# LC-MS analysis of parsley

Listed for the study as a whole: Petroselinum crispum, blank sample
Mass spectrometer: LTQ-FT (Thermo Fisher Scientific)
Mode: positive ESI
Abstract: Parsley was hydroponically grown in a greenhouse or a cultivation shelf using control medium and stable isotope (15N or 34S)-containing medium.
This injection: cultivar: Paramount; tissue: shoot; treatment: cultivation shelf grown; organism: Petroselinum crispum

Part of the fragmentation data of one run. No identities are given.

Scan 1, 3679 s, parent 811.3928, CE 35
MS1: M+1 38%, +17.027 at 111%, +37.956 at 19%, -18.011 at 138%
793.3366: 100.00; 792.5695: 36.87; 783.7125: 89.79; 774.6359: 60.06; 773.5323: 30.96; 767.4434: 39.23; 747.2272: 22.75; 744.7869: 46.09; 739.7631: 27.66; 677.7701: 22.91; 658.1865: 28.30; 646.2818: 36.25; 626.1615: 72.22; 618.3962: 21.68; 611.0911: 34.08; 598.2226: 28.27; 561.1224: 21.17; 547.3888: 29.44; 491.2427: 21.91; 449.6836: 26.51; 329.6556: 39.72; 301.2367: 68.07

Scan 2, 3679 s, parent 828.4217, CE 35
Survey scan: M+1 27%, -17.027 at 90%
811.6717: 14.64; 810.9420: 20.63; 810.0295: 100.00; 800.5284: 18.48; 797.4799: 37.52; 796.0833: 20.65; 792.0478: 50.05; 786.5873: 26.73; 784.1593: 20.63; 761.8083: 37.26; 726.5455: 33.08; 697.5003: 16.92; 696.1468: 18.40; 681.3547: 20.14; 677.3769: 16.03; 663.2962: 14.98; 624.0573: 58.98; 616.6287: 17.14; 615.3677: 64.40; 553.2802: 22.51; 538.6135: 20.48; 426.3539: 14.66

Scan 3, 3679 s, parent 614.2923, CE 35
597.3166: 36.82; 596.3022: 51.76; 595.5099: 16.67; 590.9747: 4.04; 586.2219: 4.20; 581.5020: 4.67; 578.3727: 6.41; 569.3260: 5.19; 556.2522: 100.00

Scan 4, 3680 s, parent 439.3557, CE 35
421.3796: 18.48; 420.7486: 6.72; 407.7304: 4.70; 395.1956: 5.50; 393.3831: 47.31; 355.2806: 6.22; 343.2527: 4.17; 315.2378: 5.18; 275.3002: 6.73; 261.2218: 5.49; 249.1784: 15.05; 247.2578: 7.81; 245.2072: 12.74; 231.2447: 13.61; 217.2764: 15.01; 205.1297: 9.45; 203.1655: 29.25; 201.1413: 7.57; 191.1439: 100.00; 188.9231: 4.57; 177.1710: 5.72; 149.1177: 6.32

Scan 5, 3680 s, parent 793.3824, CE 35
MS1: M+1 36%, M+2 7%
776.3611: 96.04; 750.0372: 29.66; 631.3734: 39.55; 614.2393: 35.72; 478.4084: 29.61; 470.1960: 44.02; 469.1073: 41.60; 452.3027: 44.17; 451.3839: 91.94; 434.2708: 79.20; 433.3701: 50.00; 416.4504: 100.00; 403.2745: 32.15; 350.3616: 29.13; 349.2388: 40.94; 342.1532: 28.10; 341.2765: 30.18; 335.0922: 36.74; 331.2844: 37.45; 308.3260: 36.25; 307.2432: 36.01; 275.2472: 27.56

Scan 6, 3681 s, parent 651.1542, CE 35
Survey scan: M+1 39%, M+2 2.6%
633.3363: 4.85; 565.1577: 6.02; 520.2885: 14.54; 519.1908: 64.01; 433.1304: 5.89; 272.0532: 15.45; 271.0897: 100.00

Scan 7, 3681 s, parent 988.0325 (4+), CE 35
1357.3903: 19.03; 1356.7169: 33.35; 1239.5750: 11.99; 1238.5596: 21.48; 1220.5807: 8.09; 1203.0342: 6.86; 1202.0931: 100.00; 1173.5570: 24.04; 1117.3848: 38.11; 1116.6696: 35.96; 1068.4816: 7.33; 1067.8394: 51.42; 1067.1798: 73.63; 970.2744: 22.84; 909.0232: 33.64; 904.8822: 73.10; 860.3058: 7.62; 859.4094: 16.86; 803.0804: 13.64; 774.5602: 19.62; 743.3892: 6.87; 570.3481: 8.47

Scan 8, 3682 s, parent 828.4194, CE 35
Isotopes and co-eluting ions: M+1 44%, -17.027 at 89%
811.4778: 100.00; 810.4846: 20.23; 808.0441: 46.73; 793.2084: 26.83; 785.5276: 16.91; 743.2625: 28.98; 697.6260: 47.85; 665.7763: 27.56; 657.7113: 26.00; 654.8120: 19.74; 648.2322: 17.99; 642.4561: 21.01; 634.4750: 28.27; 616.3214: 21.88; 581.3542: 18.58; 567.4158: 14.67; 563.4242: 17.66; 519.1516: 28.15; 516.5335: 15.77; 449.2010: 34.84; 301.2205: 25.66; 275.1362: 22.74

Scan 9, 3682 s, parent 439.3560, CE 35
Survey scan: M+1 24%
422.1614: 4.54; 421.3935: 32.84; 420.6790: 4.71; 397.8669: 4.45; 393.4245: 46.17; 367.3155: 4.22; 315.3605: 4.23; 301.2887: 4.07; 287.2356: 4.48; 261.2587: 8.02; 249.1295: 12.85; 247.3011: 8.74; 245.2366: 15.55; 231.2714: 12.88; 217.2757: 26.73; 203.2258: 39.60; 201.1412: 16.31; 191.1704: 100.00; 147.1765: 6.83; 135.1649: 4.86; 133.1092: 5.35

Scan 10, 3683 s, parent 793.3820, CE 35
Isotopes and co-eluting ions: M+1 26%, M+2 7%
776.3307: 52.93; 775.5709: 34.40; 727.6603: 23.66; 647.5046: 23.45; 629.6961: 20.20; 485.3141: 20.31; 470.4206: 44.04; 469.1119: 46.88; 452.5345: 37.70; 451.5121: 100.00; 450.7472: 22.33; 434.3243: 32.06; 433.3912: 82.13; 416.2484: 45.43; 415.1855: 67.09; 362.3441: 25.81; 359.3468: 38.57; 349.4278: 30.25; 342.2493: 21.34; 307.1359: 42.80; 249.2416: 21.80; 233.1469: 30.40

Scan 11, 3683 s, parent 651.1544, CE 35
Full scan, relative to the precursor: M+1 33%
565.1166: 5.97; 520.2429: 13.70; 519.1561: 61.72; 433.0809: 4.85; 272.0922: 14.17; 271.0977: 100.00

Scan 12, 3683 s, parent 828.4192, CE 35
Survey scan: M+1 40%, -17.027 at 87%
814.9988: 27.34; 811.5037: 57.76; 810.8077: 63.18; 806.2419: 47.58; 793.3536: 37.87; 785.4129: 100.00; 783.1542: 31.98; 756.8434: 64.84; 748.7193: 23.54; 736.2659: 94.53; 735.2267: 21.94; 697.3776: 48.44; 682.5978: 22.11; 667.5157: 24.13; 649.2692: 38.16; 616.7329: 32.08; 537.1270: 22.58; 426.8933: 21.23; 393.2340: 40.41; 311.1921: 22.24; 301.1834: 94.63; 271.2039: 26.34

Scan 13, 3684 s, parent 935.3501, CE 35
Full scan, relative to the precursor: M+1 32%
917.2433: 25.24; 916.4086: 10.93; 900.9592: 5.81; 898.8415: 4.06; 687.4125: 4.53; 669.3568: 7.15; 519.1931: 100.00; 475.2845: 7.23; 433.3325: 4.46; 363.4400: 4.36; 312.9052: 4.16; 271.0960: 40.72

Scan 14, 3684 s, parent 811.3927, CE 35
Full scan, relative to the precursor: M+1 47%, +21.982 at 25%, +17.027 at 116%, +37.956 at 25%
799.7734: 31.59; 794.4770: 63.04; 793.8443: 100.00; 770.6519: 24.52; 768.0891: 21.96; 767.3492: 26.64; 758.3548: 29.96; 741.2990: 25.37; 739.2650: 91.65; 697.7133: 28.39; 678.3670: 19.40; 673.4022: 20.03; 636.6191: 17.40; 616.1791: 31.13; 602.2567: 19.71; 564.4418: 17.41; 481.1596: 38.23; 443.2747: 33.01; 442.4655: 23.36; 434.4596: 22.36; 366.9617: 17.50; 305.2899: 19.51

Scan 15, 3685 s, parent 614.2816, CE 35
597.3616: 11.63; 596.3663: 100.00; 595.1961: 15.23; 581.0646: 4.21; 578.3690: 18.73; 570.4229: 11.51; 569.4808: 6.38; 556.3156: 49.12; 552.8465: 5.73; 539.5532: 4.04; 510.3651: 4.21; 449.5011: 4.27

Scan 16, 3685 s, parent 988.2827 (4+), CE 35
1356.6034: 74.80; 1251.7343: 18.65; 1238.5249: 23.80; 1220.7054: 12.77; 1202.6765: 15.49; 1202.0193: 78.71; 1173.2263: 40.43; 1116.8804: 72.85; 1070.1156: 24.98; 1067.8494: 58.98; 1067.1454: 100.00; 1026.6206: 15.34; 970.2594: 33.45; 909.2944: 33.25; 904.7986: 91.55; 859.9104: 9.53; 859.2936: 11.63; 826.4912: 15.59; 803.0139: 32.08; 794.0872: 13.26; 774.3770: 9.33; 743.3936: 11.21

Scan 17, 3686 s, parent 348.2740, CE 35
331.1224: 4.41; 330.2644: 11.58; 313.1113: 44.85; 312.0215: 11.44; 304.0588: 4.43; 295.1902: 38.31; 212.7899: 19.42; 172.9136: 100.00; 155.0894: 33.18; 136.0810: 6.57

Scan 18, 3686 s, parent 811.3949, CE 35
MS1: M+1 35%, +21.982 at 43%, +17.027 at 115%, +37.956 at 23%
803.2213: 23.41; 799.4842: 14.34; 794.4253: 100.00; 793.2268: 17.81; 782.3603: 37.35; 780.3581: 22.68; 777.1141: 42.75; 719.6235: 30.74; 715.2516: 16.26; 710.4145: 39.75; 694.9720: 28.59; 689.0319: 26.81; 614.1754: 14.72; 611.4294: 30.20; 453.0803: 17.70; 443.5438: 17.93; 423.9135: 26.64; 413.3208: 21.00; 311.0184: 22.40; 301.3518: 41.55; 296.0156: 16.55; 283.1443: 17.65

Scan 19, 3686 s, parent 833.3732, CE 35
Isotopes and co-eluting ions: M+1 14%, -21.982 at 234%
815.1919: 13.42; 800.9537: 4.16; 789.3548: 12.40; 672.4286: 21.81; 671.4813: 100.00; 583.2708: 28.44; 528.3860: 5.12; 527.3207: 29.76; 519.1111: 4.01; 510.3314: 4.21; 509.3527: 42.24; 467.2131: 6.02; 421.1839: 6.76; 407.2372: 16.14; 365.2829: 5.62; 347.1716: 15.52; 271.1835: 5.04

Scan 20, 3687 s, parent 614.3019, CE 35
597.3740: 13.02; 596.5062: 100.00; 595.7800: 54.74; 578.3085: 19.40; 569.3830: 14.27; 567.5861: 4.39; 557.7045: 5.21; 556.3692: 42.68; 555.3667: 7.43; 553.0218: 5.40; 545.9351: 4.07; 543.6647: 4.42; 449.1179: 4.50

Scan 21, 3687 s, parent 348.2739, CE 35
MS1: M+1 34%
331.1773: 7.78; 330.2166: 20.81; 312.9208: 50.10; 295.2409: 47.12; 288.1646: 4.08; 213.1507: 16.22; 173.0107: 100.00; 155.0406: 25.15; 109.1285: 4.33

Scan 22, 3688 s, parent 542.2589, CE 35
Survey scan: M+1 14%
532.9608: 10.97; 524.3806: 35.45; 523.5536: 21.18; 506.4859: 10.27; 488.9935: 50.93; 477.3228: 12.40; 471.3387: 100.00; 470.7073: 26.98; 453.2716: 27.03; 392.9689: 12.24; 388.7388: 26.37; 388.0004: 9.45; 367.1857: 16.96; 349.2878: 8.50; 344.7416: 11.66; 283.2229: 18.02; 259.1263: 28.05; 248.9932: 27.17; 240.9265: 60.89; 230.9561: 14.95; 223.0892: 8.41; 193.1522: 10.13

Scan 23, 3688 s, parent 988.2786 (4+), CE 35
1357.2917: 17.20; 1356.3712: 42.53; 1239.4912: 12.99; 1238.5225: 33.15; 1220.6637: 24.26; 1202.8469: 14.18; 1201.8663: 95.80; 1173.7136: 33.28; 1117.4215: 53.56; 1116.6750: 68.90; 1067.4109: 100.00; 970.0912: 23.80; 952.6002: 9.14; 909.8412: 12.06; 908.9557: 22.49; 904.8744: 96.88; 860.2517: 9.97; 859.4683: 47.41; 826.4723: 8.68; 803.3500: 22.77; 782.4620: 12.76; 774.5175: 19.36

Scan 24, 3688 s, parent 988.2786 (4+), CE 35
1357.1407: 15.93; 1356.3517: 49.34; 1251.3381: 20.57; 1238.5581: 33.94; 1202.3862: 25.02; 1201.6965: 78.22; 1173.2051: 17.04; 1139.5876: 18.97; 1119.2056: 18.65; 1116.8625: 71.29; 1067.4368: 100.00; 1034.2454: 13.38; 970.5195: 28.54; 969.3889: 19.08; 952.3508: 15.98; 909.1027: 50.20; 904.7631: 70.02; 859.3375: 22.31; 853.6737: 13.12; 826.5530: 12.51; 802.9662: 12.59; 506.4599: 16.74

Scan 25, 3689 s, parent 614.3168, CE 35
597.3906: 7.63; 596.3105: 100.00; 595.3383: 26.66; 578.3107: 11.23; 570.4796: 6.48; 565.4994: 5.79; 556.3772: 34.91; 554.7485: 4.03; 552.6368: 4.67; 542.3941: 4.03

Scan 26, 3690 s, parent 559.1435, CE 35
541.4774: 100.00; 540.2670: 36.65; 536.0985: 9.49; 525.1607: 11.92; 516.4570: 9.17; 513.1436: 17.69; 497.2668: 13.21; 495.7010: 10.93; 492.1344: 13.87; 478.4153: 10.10; 477.7444: 9.99; 462.8863: 23.80; 455.4640: 16.27; 434.0195: 9.68; 399.1548: 9.45; 397.3487: 21.75; 395.2637: 21.91; 392.2396: 15.81; 351.2446: 11.88; 346.1712: 10.98; 295.3182: 10.08; 270.9782: 10.52

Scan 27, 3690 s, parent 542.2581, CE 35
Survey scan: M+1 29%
524.5095: 24.28; 523.8266: 44.75; 521.0334: 12.46; 489.0565: 72.02; 471.0704: 100.00; 461.3566: 12.62; 453.1518: 17.54; 418.2537: 14.78; 387.4002: 10.56; 385.1234: 11.93; 349.2736: 23.78; 345.0167: 17.69; 325.2501: 11.26; 297.3589: 11.11; 293.3145: 14.44; 283.1467: 15.99; 259.2745: 26.15; 248.8782: 22.46; 241.1734: 49.07; 223.0418: 22.72; 219.0840: 11.82; 171.2100: 9.91

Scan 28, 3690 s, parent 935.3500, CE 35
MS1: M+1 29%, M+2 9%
917.4966: 31.40; 916.4000: 4.98; 899.3467: 7.61; 849.0309: 4.16; 687.3699: 7.73; 685.6078: 4.10; 669.3144: 9.95; 615.2247: 4.31; 561.2109: 5.77; 520.1944: 4.07; 519.1872: 100.00; 500.9851: 5.00; 433.3062: 11.83; 363.2894: 4.26; 313.1547: 6.23; 290.2087: 4.09; 271.0322: 61.38

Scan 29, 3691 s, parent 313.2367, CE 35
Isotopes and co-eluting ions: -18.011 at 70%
295.2426: 100.00; 285.2618: 6.10; 271.1112: 5.13

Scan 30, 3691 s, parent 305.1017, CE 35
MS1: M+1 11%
203.0147: 100.00

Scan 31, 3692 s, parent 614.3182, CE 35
598.1149: 7.80; 597.3973: 21.17; 596.3527: 100.00; 595.5507: 36.08; 582.4023: 6.22; 578.3607: 29.47; 577.3625: 8.37; 570.4169: 11.58; 569.4305: 30.27; 556.3487: 47.09; 553.4324: 6.67; 532.1946: 7.78; 517.5686: 5.71; 497.3470: 6.67; 490.0014: 6.14; 483.0421: 5.74; 467.4916: 5.60; 450.0230: 6.49; 449.3500: 6.40; 448.3676: 13.60; 441.2521: 5.77; 271.3348: 5.80

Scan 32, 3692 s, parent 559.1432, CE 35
549.7813: 13.89; 541.3719: 100.00; 540.3159: 77.44; 536.1458: 16.06; 531.4819: 11.96; 529.5041: 15.17; 513.7093: 12.74; 505.7677: 16.25; 504.7725: 19.62; 470.3334: 10.33; 469.4985: 12.71; 459.4343: 12.05; 457.0844: 12.20; 436.1731: 11.57; 427.1445: 9.69; 425.7269: 12.98; 424.3771: 24.94; 385.1720: 13.26; 379.0823: 15.59; 342.2323: 16.09; 335.0085: 10.00; 322.6719: 11.90

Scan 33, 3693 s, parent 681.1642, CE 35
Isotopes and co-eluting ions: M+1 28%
663.2549: 4.30; 662.3452: 4.87; 595.0858: 4.89; 549.2593: 43.90; 463.1371: 6.16; 301.1365: 100.00; 286.1617: 11.71

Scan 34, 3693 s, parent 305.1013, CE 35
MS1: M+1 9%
203.0179: 100.00

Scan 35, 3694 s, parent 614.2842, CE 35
597.2819: 46.31; 596.3642: 100.00; 595.3210: 46.02; 581.9055: 7.07; 578.4971: 9.05; 577.6733: 21.41; 571.7985: 9.34; 570.4094: 10.05; 569.4229: 40.38; 556.3327: 43.33; 555.3884: 8.00; 552.9359: 9.45; 542.4260: 7.84; 541.6097: 6.58; 516.6568: 9.64; 488.3140: 7.60; 472.6763: 7.86; 449.5128: 8.22; 448.5493: 12.24; 446.0976: 9.18; 413.3102: 7.39; 369.1583: 8.89

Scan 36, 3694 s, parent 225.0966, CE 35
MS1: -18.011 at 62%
209.0304: 19.89; 206.9550: 100.00; 197.2059: 8.21; 189.1173: 14.66; 184.0093: 22.84; 183.0255: 5.95; 180.9103: 4.50; 179.0382: 5.54; 162.9987: 11.93

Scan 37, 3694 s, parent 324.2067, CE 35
268.1750: 100.00

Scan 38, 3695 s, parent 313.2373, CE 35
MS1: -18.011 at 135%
295.1852: 100.00; 284.8644: 5.09; 277.2480: 6.07; 272.1577: 4.70; 271.2898: 6.09; 269.0610: 4.72

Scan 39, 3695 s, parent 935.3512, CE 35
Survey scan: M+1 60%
917.3727: 15.73; 687.2755: 4.22; 669.1845: 5.33; 520.1266: 21.96; 519.1636: 100.00; 433.0122: 6.20; 272.1733: 5.36; 271.1323: 44.46

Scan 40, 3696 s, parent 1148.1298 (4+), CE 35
1469.0673: 14.86; 1419.5255: 41.92; 1370.5330: 25.15; 1369.8480: 31.45; 1334.5968: 100.00; 1137.4233: 5.27; 962.1825: 8.11; 961.3712: 26.07; 952.8230: 14.26; 926.6539: 9.29; 926.0448: 22.07; 911.9861: 11.45; 904.9026: 11.30; 903.5398: 6.08; 877.2435: 6.27; 876.5314: 33.37; 855.7012: 5.36; 827.2723: 21.86; 820.0048: 7.50; 770.6200: 17.48; 762.7337: 8.04; 686.4986: 6.26

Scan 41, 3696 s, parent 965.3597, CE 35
947.4001: 27.37; 946.4304: 10.01; 929.4474: 5.81; 913.8489: 5.08; 699.4214: 9.18; 549.1694: 100.00; 463.1423: 9.89; 301.1944: 57.86; 286.1461: 6.32

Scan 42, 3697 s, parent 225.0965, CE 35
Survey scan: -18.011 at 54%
209.1048: 15.87; 207.0090: 100.00; 196.9658: 7.10; 195.0739: 4.22; 189.1642: 23.75; 184.0072: 19.47; 182.9863: 9.47; 179.1214: 6.09; 165.0199: 4.37; 147.0872: 5.11

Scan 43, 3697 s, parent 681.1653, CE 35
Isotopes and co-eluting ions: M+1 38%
663.3235: 5.76; 662.3176: 4.05; 649.3872: 5.36; 549.2394: 44.36; 301.1706: 100.00; 286.1721: 8.27

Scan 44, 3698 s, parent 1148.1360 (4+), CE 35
1525.6503: 12.51; 1468.9626: 32.15; 1419.4377: 41.53; 1369.8451: 26.46; 1334.3292: 100.00; 1281.8002: 8.04; 1129.5299: 8.29; 1002.4386: 14.83; 961.4884: 14.00; 952.9192: 9.64; 926.1307: 20.61; 905.2032: 8.53; 896.6863: 11.85; 876.5333: 14.38; 862.1860: 7.65; 855.6158: 7.66; 827.0509: 26.76; 818.6008: 10.04; 781.9390: 9.67; 770.3109: 17.38; 761.5059: 14.05; 686.3026: 10.07

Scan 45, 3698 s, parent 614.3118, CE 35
597.3320: 32.57; 596.3595: 100.00; 595.5416: 57.28; 585.3803: 8.97; 583.2512: 8.47; 578.7718: 11.27; 575.9005: 14.98; 570.6177: 16.11; 569.4803: 83.74; 568.2776: 10.44; 556.2230: 41.28; 549.3015: 10.53; 539.4742: 10.75; 525.4180: 8.55; 524.1821: 8.54; 523.2441: 13.00; 467.4767: 9.33; 450.2615: 13.82; 448.4045: 27.78; 431.9702: 10.38; 411.1855: 9.05; 311.0159: 8.94

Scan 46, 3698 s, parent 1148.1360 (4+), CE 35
1554.7266: 24.05; 1419.0758: 36.91; 1191.7850: 100.00; 1165.8096: 18.53; 1118.2863: 21.51; 1089.0929: 40.80; 1087.5178: 61.96; 1076.5559: 42.02; 1064.5396: 17.72; 1062.4385: 25.68; 989.6973: 24.90; 985.6094: 53.22; 982.7119: 18.32; 908.4017: 22.53; 905.1925: 57.18; 811.7020: 42.90; 734.4467: 33.33; 655.3217: 36.28; 617.2455: 28.74; 606.4062: 19.14; 392.1236: 23.72; 353.2358: 21.44

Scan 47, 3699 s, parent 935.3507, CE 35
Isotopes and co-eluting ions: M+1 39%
918.1910: 7.66; 917.3265: 10.56; 687.3336: 5.91; 520.2313: 18.44; 519.1145: 100.00; 433.1665: 6.35; 271.0486: 47.31

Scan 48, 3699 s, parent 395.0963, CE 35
377.2473: 32.69; 376.3823: 10.31; 291.1651: 10.16; 167.0022: 5.46; 165.0673: 5.24; 146.9640: 100.00

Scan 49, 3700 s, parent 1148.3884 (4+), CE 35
1609.4554: 12.10; 1468.9386: 47.27; 1419.4979: 67.58; 1369.9380: 50.20; 1350.1852: 7.39; 1334.4905: 100.00; 1217.8486: 7.31; 1129.5198: 10.92; 985.6206: 6.47; 961.7903: 20.29; 952.4591: 13.45; 925.9966: 17.27; 912.2657: 7.56; 904.9530: 13.34; 876.3845: 32.79; 868.1704: 10.52; 827.1262: 21.57; 820.1345: 10.78; 813.1388: 11.85; 805.7729: 10.69; 798.8883: 11.64; 657.2448: 14.44

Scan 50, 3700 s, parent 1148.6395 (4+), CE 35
1609.7039: 10.52; 1582.0364: 5.37; 1525.5734: 19.52; 1469.5936: 16.17; 1468.9680: 14.79; 1452.7704: 4.39; 1419.6024: 32.52; 1370.1003: 43.36; 1349.9996: 4.00; 1335.4333: 12.52; 1334.5328: 100.00; 962.2756: 7.04; 961.5430: 26.34; 952.5216: 5.63; 926.1487: 28.37; 917.3989: 6.40; 911.9584: 4.42; 905.6262: 9.35; 876.6943: 25.51; 867.6719: 8.08; 854.3373: 4.02; 827.0864: 12.95

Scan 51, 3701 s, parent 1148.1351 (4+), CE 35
1419.9508: 84.67; 1349.5074: 40.09; 1129.4346: 96.14; 1120.9198: 22.83; 1111.5724: 21.70; 1103.4683: 33.25; 1099.3929: 24.44; 985.3878: 58.84; 935.3688: 11.15; 917.3772: 87.26; 897.5908: 9.58; 867.4518: 25.15; 865.0133: 19.86; 837.0255: 12.74; 820.0503: 100.00; 623.7137: 37.82; 601.1191: 81.10

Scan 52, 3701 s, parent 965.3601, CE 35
947.1929: 33.69; 717.4890: 16.99; 699.3501: 13.17; 681.1678: 7.68; 549.1544: 100.00; 487.3190: 5.58; 463.1233: 7.45; 397.0803: 4.80; 301.1833: 97.17; 286.1841: 8.18

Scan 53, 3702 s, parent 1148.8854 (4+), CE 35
1674.4996: 8.28; 1609.6666: 9.57; 1525.6979: 10.44; 1469.7826: 14.28; 1469.0020: 16.32; 1420.8306: 6.84; 1419.9630: 30.66; 1419.2289: 10.00; 1370.8500: 8.60; 1370.1112: 41.24; 1335.4015: 29.69; 1334.7256: 100.00; 1102.4391: 8.70; 961.7438: 36.94; 952.7957: 6.01; 926.1621: 37.92; 905.0613: 11.25; 877.2134: 13.11; 876.6060: 14.73; 827.1141: 24.83; 770.5267: 10.84; 686.8041: 5.62

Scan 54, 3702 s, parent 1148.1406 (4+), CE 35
1610.4407: 7.23; 1525.7919: 18.40; 1469.5886: 26.17; 1468.9761: 7.10; 1420.0968: 32.76; 1419.4520: 23.27; 1370.8276: 17.07; 1370.2091: 41.06; 1334.9681: 100.00; 1334.3368: 43.75; 961.7769: 56.49; 926.2745: 39.48; 912.9797: 5.45; 912.2672: 5.50; 876.7875: 35.13; 867.6371: 7.01; 828.0813: 8.91; 827.1963: 19.08; 820.1377: 5.72; 770.4309: 11.96; 761.8069: 5.92; 686.7043: 10.08

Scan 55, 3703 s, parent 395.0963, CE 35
377.2238: 36.30; 376.3576: 8.54; 291.1162: 11.25; 165.0987: 5.39; 146.9434: 100.00; 127.0136: 4.05; 119.0910: 5.69

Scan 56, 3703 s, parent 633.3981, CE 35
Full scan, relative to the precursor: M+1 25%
624.1273: 4.79; 615.3355: 100.00; 614.4882: 6.50; 597.3589: 10.90; 571.5641: 13.46; 557.3552: 4.97; 546.4763: 4.17; 409.3898: 5.11; 321.2263: 4.76

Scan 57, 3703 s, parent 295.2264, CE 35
277.1848: 100.00; 259.1905: 5.05; 241.2647: 5.85

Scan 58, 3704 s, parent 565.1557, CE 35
547.4478: 8.09; 546.3721: 5.55; 533.2676: 4.13; 433.1286: 38.82; 385.2196: 5.03; 271.1400: 100.00

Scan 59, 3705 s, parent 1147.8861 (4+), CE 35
1610.9069: 6.79; 1609.9711: 8.97; 1582.6804: 10.05; 1526.6089: 12.40; 1525.8738: 7.82; 1469.7181: 29.93; 1420.5398: 45.24; 1419.7780: 40.97; 1371.4625: 10.19; 1370.5753: 55.13; 1335.4764: 100.00; 1334.6572: 75.34; 962.5715: 15.47; 961.8385: 52.78; 953.3527: 7.79; 926.3315: 38.31; 912.0129: 7.36; 905.4280: 7.43; 876.8911: 32.91; 869.5564: 9.20; 827.3055: 22.75; 770.6386: 14.56

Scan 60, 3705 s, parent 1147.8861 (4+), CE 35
1515.8882: 68.85; 1184.3816: 91.89; 1149.5768: 45.39; 1129.5723: 13.21; 1118.1501: 64.79; 1107.9272: 96.73; 1095.7283: 100.00; 1061.3162: 25.90; 1041.4521: 49.71; 1018.5428: 59.42; 967.6086: 58.84; 945.7894: 97.80; 817.1406: 64.99; 632.7695: 58.59; 621.2400: 29.66; 601.0905: 24.50
